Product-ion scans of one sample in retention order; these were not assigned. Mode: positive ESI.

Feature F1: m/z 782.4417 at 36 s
62.060 6
80.948 38
82.945 12
96.921 7
132.129 6
138.906 16
196.865 35
198.862 25
200.861 7
210.051 6
242.810 7
254.823 63
256.821 100
258.818 45
263.050 6
282.985 6
298.772 7
300.771 14
312.783 13
314.779 32
370.741 7
372.737 29
374.737 24
430.692 12
432.694 16
435.875 6
439.076 6
439.134 6
450.063 6
608.723 7
776.084 6

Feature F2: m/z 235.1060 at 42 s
111.053 19
131.974 3
151.039 49
235.106 100

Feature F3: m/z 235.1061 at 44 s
111.053 18
113.963 5
131.974 9
151.039 51
229.928 3
235.106 100

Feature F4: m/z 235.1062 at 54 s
111.053 16
113.963 2
131.974 4
151.038 46
207.053 6
235.105 100

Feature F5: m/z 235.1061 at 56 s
111.053 17
113.963 3
131.974 4
151.039 47
163.027 2
207.053 11
225.064 2
235.106 100

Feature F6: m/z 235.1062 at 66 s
111.053 16
131.974 2
151.039 46
235.106 100

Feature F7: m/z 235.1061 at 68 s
111.053 17
131.974 3
151.039 51
235.106 100

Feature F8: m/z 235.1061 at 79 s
111.053 17
131.974 2
151.039 47
235.106 100

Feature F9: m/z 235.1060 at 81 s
111.053 18
131.974 3
151.039 48
235.105 100

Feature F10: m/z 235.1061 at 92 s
111.053 16
131.974 2
151.039 46
235.106 100

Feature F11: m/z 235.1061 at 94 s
111.053 16
131.974 2
151.039 49
235.105 100

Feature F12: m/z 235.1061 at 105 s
111.053 17
131.974 2
151.039 49
235.106 100

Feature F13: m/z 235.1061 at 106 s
111.053 17
151.039 46
235.106 100

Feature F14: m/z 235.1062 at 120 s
111.053 17
151.038 40
235.105 100

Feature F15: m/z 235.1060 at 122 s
111.053 18
151.038 49
235.105 100

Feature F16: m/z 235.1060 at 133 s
111.053 18
151.038 47
235.105 100

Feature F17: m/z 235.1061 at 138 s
111.053 16
151.039 48
235.105 100

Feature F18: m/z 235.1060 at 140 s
111.053 17
151.038 46
235.105 100

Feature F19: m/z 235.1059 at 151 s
111.053 18
151.039 48
235.106 100

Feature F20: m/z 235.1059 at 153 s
111.053 17
151.039 48
235.106 100

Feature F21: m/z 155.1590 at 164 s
91.054 16
92.060 28
121.098 74
155.159 100

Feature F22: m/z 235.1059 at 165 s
111.053 17
151.039 43
235.106 100

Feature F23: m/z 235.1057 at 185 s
86.096 13
111.053 18
151.039 47
235.106 100

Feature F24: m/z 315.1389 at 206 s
127.130 8
149.112 5
171.120 29
193.102 100
315.139 68

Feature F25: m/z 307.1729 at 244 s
185.136 100
186.140 6
307.173 90

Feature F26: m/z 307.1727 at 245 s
185.136 100
186.139 8
307.173 77

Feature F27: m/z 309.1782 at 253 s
185.136 27
186.139 32
187.141 32
309.178 100

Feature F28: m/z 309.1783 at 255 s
185.136 25
186.139 29
187.141 34
309.178 100

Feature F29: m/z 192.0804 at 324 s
52.917 1
54.920 1
74.910 1
95.098 1
99.876 1
112.839 1
113.891 1
116.965 1
138.978 2
167.080 1
167.976 3
168.978 7
169.064 17
192.080 100

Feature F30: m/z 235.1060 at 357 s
111.053 18
151.039 50
235.105 100

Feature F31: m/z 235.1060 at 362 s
111.053 18
151.039 45
235.106 100

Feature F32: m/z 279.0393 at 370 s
66.024 23
87.962 23
121.039 22
127.982 27
152.880 23
192.851 23
221.114 100
257.042 23
261.145 75
279.041 66

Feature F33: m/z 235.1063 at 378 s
111.053 18
151.039 46
235.106 100

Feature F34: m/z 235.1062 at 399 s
111.053 16
151.039 52
207.054 2
235.106 100

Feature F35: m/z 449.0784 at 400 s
64.016 6
78.957 6
102.017 6
108.074 6
117.989 7
136.050 6
140.903 6
148.981 6
180.190 6
223.002 6
285.131 11
382.113 7
389.750 6
412.001 8
434.175 6
449.076 100

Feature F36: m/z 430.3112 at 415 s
113.059 13
142.159 100
202.180 39
430.316 39

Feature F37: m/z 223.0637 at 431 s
53.957 4
81.887 4
84.010 3
86.020 3
194.821 4
207.033 4
223.063 100

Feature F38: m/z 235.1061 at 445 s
111.053 18
151.039 49
235.106 100

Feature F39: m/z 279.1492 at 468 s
60.079 2
69.038 2
164.989 2
175.854 2
182.834 2
196.018 2
276.323 2
279.148 100

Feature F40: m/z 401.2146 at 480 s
50.995 1
62.895 1
79.069 1
107.918 1
130.956 1
147.126 1
168.965 1
238.850 1
355.208 10
384.222 1
401.214 100

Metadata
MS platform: LTQ Orbitrap Elite
Run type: blank
Method: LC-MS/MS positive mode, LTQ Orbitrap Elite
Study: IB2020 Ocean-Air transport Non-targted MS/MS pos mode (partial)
